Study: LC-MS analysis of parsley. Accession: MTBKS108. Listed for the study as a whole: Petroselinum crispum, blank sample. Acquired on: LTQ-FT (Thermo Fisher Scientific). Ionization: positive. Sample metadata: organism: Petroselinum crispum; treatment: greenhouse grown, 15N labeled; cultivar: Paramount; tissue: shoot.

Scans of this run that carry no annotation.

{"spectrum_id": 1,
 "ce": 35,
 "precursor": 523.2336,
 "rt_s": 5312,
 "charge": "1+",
 "mz_values": [505.4714, 185.0926, 337.0996, 504.7609, 177.1266, 465.2389, 337.7347, 463.3479, 311.1339, 477.1287, 335.1520, 421.0472, 269.0178, 263.0486, 462.0842, 283.2408, 363.7123, 459.3248, 331.2832, 305.1812, 373.3315, 329.3089],
 "intensity_values": [100, 74, 61, 45, 19, 15, 10, 10, 10, 10, 10, 10, 9, 8, 7, 7, 6, 6, 5, 5, 5, 5]}

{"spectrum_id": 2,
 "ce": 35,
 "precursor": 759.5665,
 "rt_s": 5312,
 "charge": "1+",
 "mz_values": [465.2501, 529.4011, 352.4261, 595.5578, 606.5814, 577.2710, 653.5992, 548.3405, 661.6420, 740.8115, 251.2171, 647.2620, 385.1599, 388.4423, 327.1156, 569.1954, 570.4589, 597.1671, 425.3522, 411.1669, 497.3618, 339.2671],
 "intensity_values": [100, 82, 73, 53, 50, 48, 47, 47, 46, 44, 44, 37, 36, 35, 35, 35, 35, 34, 32, 31, 30, 30]}

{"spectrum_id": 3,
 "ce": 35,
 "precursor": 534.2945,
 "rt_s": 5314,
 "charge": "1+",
 "mz_values": [427.0130, 237.0930, 280.9582, 209.0030, 426.2899, 165.0736, 265.0090, 424.9995, 308.9059, 220.9863, 296.8769, 177.0402, 207.0226, 324.9494, 252.9828, 368.9672, 516.5948, 424.3708, 409.0247, 251.0916, 384.8857, 499.1450],
 "intensity_values": [100, 69, 29, 28, 22, 20, 20, 19, 17, 16, 14, 14, 14, 11, 10, 9, 9, 8, 6, 6, 6, 5]}

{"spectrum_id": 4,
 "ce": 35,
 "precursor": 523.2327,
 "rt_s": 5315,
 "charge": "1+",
 "mz_values": [505.3773, 337.3460, 185.0501, 176.9731, 504.5466, 465.5573, 364.9979, 435.2569, 372.2466, 223.1024, 339.3127, 283.2067, 353.1121, 417.3179, 419.6683, 309.1494, 174.9235, 179.1024, 287.2446, 358.3115, 396.4686, 477.4785],
 "intensity_values": [100, 66, 54, 29, 26, 15, 14, 11, 9, 9, 9, 8, 8, 6, 6, 5, 5, 5, 5, 5, 5, 5]}

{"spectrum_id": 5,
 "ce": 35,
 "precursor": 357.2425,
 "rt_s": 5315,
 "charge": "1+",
 "mz_values": [339.2843, 259.0887, 191.0950, 257.2244, 273.1266, 151.0125, 175.1175, 301.2396, 241.1835, 207.1420, 283.1216, 315.1019, 205.0015, 149.1334, 221.2252, 287.3119, 269.0353, 275.1873, 177.1622, 136.8545, 173.1140, 311.1453],
 "intensity_values": [100, 73, 55, 33, 26, 15, 11, 10, 10, 10, 9, 8, 8, 8, 6, 5, 5, 5, 5, 5, 5, 4]}

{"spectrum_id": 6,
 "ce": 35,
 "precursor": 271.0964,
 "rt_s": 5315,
 "mz_values": [202.9786, 215.0405, 253.1724, 152.8868, 229.1557],
 "intensity_values": [100, 2, 2, 1, 1]}

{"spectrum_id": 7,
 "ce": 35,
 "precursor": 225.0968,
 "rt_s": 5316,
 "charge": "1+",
 "mz_values": [207.0326, 183.9093, 179.0576, 183.0648, 189.0960, 197.1461, 169.1501, 165.0189, 104.9667, 147.1175, 154.9587, 196.0849, 162.8996, 193.1174, 208.1409, 209.0503, 129.0224, 181.9073, 140.9613, 210.1630, 181.0968, 167.0533],
 "intensity_values": [100, 49, 22, 21, 17, 16, 13, 10, 9, 8, 7, 5, 5, 5, 4, 4, 4, 4, 4, 3, 3, 3]}

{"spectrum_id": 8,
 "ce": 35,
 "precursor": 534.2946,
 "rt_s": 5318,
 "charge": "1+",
 "mz_values": [427.0550, 237.0544, 209.0257, 280.8633, 220.9546, 164.9750, 265.0686, 516.5458, 324.9612, 426.2875, 308.9478, 368.8696, 424.5195, 409.0404, 296.8038, 252.8745, 498.8693, 206.9949, 177.0328, 384.7949, 425.2262, 337.0256],
 "intensity_values": [100, 60, 39, 25, 23, 20, 19, 17, 17, 17, 16, 15, 15, 11, 11, 10, 10, 9, 9, 8, 7, 5]}

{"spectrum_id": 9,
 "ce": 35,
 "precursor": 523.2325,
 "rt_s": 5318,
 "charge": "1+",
 "mz_values": [337.3348, 185.0720, 505.5448, 504.8923, 176.9874, 309.3392, 487.3175, 465.3217, 328.8887, 449.0665, 357.3042, 476.9107, 463.4776, 435.1071, 307.2123, 369.6869, 241.1408, 299.2881, 391.2590, 389.4551, 247.1310, 353.1073],
 "intensity_values": [100, 62, 59, 53, 42, 17, 15, 14, 14, 13, 11, 11, 10, 8, 7, 7, 6, 6, 6, 5, 5, 5]}

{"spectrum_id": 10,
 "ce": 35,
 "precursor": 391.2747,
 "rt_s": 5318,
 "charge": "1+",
 "mz_values": [373.2666, 148.9532, 335.2811, 279.0421, 166.9833, 363.2278, 263.2003, 261.0190, 355.2947, 227.1322, 235.2643, 289.3164, 293.0983, 197.1219, 273.1390, 237.1254, 291.3430, 299.1911, 281.2408, 233.0034, 251.0830, 265.1690],
 "intensity_values": [100, 80, 32, 32, 25, 16, 15, 14, 13, 12, 11, 11, 11, 11, 11, 11, 11, 11, 11, 10, 10, 9]}

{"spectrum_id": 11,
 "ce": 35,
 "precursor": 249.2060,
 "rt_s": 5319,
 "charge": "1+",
 "mz_values": [172.9115, 123.0345, 114.9746, 231.0889, 116.9105, 104.9853, 175.0154, 100.9873, 221.1706, 189.2175, 191.0832, 133.0531, 193.1430, 206.9507, 234.1941, 135.1210, 203.1324],
 "intensity_values": [100, 21, 20, 16, 13, 11, 7, 5, 5, 3, 3, 3, 2, 1, 1, 1, 1]}

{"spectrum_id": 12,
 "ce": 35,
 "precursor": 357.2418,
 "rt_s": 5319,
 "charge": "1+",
 "mz_values": [339.3224, 191.0432, 259.1048, 301.2723, 205.0180, 273.1776, 257.2729, 175.0994, 177.1279, 296.2580, 325.2601, 149.0571, 151.1913, 239.0552, 274.7285, 218.9920, 329.4075, 241.2725, 283.1758, 160.9325, 243.1849, 207.1404],
 "intensity_values": [100, 30, 29, 16, 13, 12, 12, 9, 8, 7, 6, 6, 5, 5, 5, 5, 5, 4, 4, 4, 4, 4]}
